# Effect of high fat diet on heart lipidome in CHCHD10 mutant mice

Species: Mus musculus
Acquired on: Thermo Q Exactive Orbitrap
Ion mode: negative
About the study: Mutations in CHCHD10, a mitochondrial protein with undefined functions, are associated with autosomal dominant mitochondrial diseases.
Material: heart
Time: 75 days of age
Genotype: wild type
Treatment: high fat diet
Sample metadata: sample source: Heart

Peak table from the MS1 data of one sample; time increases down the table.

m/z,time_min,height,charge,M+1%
940.5396,15.34,7.8e4,-,-
967.6395,15.34,7.8e4,-,-
911.5368,15.36,5.1e5,1,53
878.5312,15.36,3.2e5,1,60
784.5137,15.36,3.1e5,1,53
820.5115,15.36,1.5e5,-,-
1024.5063,15.36,1.3e5,1,56
946.5203,15.36,1.3e5,-,-
959.5256,15.36,1.1e5,1,67
766.5377,15.38,3.5e5,1,41
956.5179,15.38,2.4e5,1,72
979.5242,15.38,1.8e5,-,-
828.4967,15.38,9.9e4,-,-
816.5325,15.40,7.5e5,-,-
972.4914,15.40,3.6e5,1,57
910.5200,15.40,3.1e5,-,-
964.5393,15.40,3.0e5,-,-
828.4809,15.40,2.3e5,-,-
1031.5364,15.40,1.9e5,1,67
235.9259,15.40,1.9e5,-,-
791.5430,15.40,1.6e5,-,-
828.6452,15.40,1.5e5,-,-
928.4859,15.40,1.3e5,-,-
927.4793,15.40,1.3e5,-,-
886.5150,15.40,1.2e5,1,56
1013.4940,15.40,1.1e5,1,71
1040.4794,15.40,1.1e5,-,-
1017.4882,15.40,1.0e5,1,58
870.5481,15.40,8.3e4,-,-
821.5339,15.40,8.3e4,-,-
206.8928,15.40,7.0e4,-,-
207.1433,15.40,7.0e4,-,-
941.5395,15.40,7.0e4,-,-
970.4903,15.40,6.6e4,-,-
913.5405,15.42,3.0e5,1,45
870.5859,15.42,6.6e4,-,-
1047.5106,15.42,6.1e4,-,-
981.5261,15.44,8.4e4,-,-
971.4942,15.44,6.7e4,-,-
954.5066,15.44,6.5e4,-,-
